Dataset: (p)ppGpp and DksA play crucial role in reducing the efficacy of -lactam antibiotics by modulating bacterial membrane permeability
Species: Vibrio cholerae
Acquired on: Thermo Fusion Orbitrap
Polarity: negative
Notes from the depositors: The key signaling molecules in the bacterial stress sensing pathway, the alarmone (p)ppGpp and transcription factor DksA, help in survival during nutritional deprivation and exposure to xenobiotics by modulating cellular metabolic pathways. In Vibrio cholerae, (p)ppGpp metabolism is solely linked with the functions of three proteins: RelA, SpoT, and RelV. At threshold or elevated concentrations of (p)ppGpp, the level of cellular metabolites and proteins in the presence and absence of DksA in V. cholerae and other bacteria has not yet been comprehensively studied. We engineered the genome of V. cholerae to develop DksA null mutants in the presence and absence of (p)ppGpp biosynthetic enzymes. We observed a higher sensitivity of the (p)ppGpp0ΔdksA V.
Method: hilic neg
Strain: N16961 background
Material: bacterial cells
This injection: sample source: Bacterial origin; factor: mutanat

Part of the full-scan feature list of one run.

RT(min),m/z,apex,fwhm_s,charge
3.74,307.9363,1.9e4,28,-
3.74,232.0827,1.8e4,7,-
3.74,180.0162,1.3e4,30,-
3.74,283.9306,1.3e4,25,-
3.74,631.6118,1.0e4,25,-
3.74,483.7466,9.3e3,27,-
3.74,317.9651,8.8e3,25,-
3.74,301.9363,8.6e3,25,-
3.74,107.0361,8.6e3,28,-
3.74,248.1739,8.5e3,153,-
3.74,154.0369,8.5e3,37,-
3.74,521.7026,7.9e3,27,-
3.74,523.6999,7.7e3,21,-
3.74,232.0453,6.9e3,25,-
3.74,331.9807,6.8e3,20,-
3.74,104.9537,6.4e3,39,-
3.74,118.9693,6.3e3,57,-
3.74,519.7052,6.2e3,18,-
3.74,166.8359,6.1e3,25,-
3.74,227.0049,5.6e3,43,-
3.74,134.8968,4.9e3,14,-
3.74,93.0092,4.9e3,14,-
3.74,629.6149,4.9e3,14,-
3.77,259.9515,4.5e4,27,-
3.77,317.9102,3.8e4,28,-
3.77,181.0479,3.3e4,28,-
3.77,233.0780,2.8e4,23,-
3.77,301.9020,1.2e4,28,-
3.77,213.1860,1.0e4,149,-
3.77,447.7697,1.0e4,23,-
3.77,371.8401,9.4e3,27,-
3.77,635.6065,9.4e3,25,-
3.77,176.0563,9.0e3,7,-
3.77,544.8896,8.0e3,25,-
3.77,291.9623,7.3e3,21,-
3.77,298.9109,6.1e3,9,-
3.77,99.0449,5.9e3,30,-
3.77,169.0869,5.7e3,16,-
3.77,541.7055,5.6e3,12,-
3.77,236.9714,5.4e3,80,-
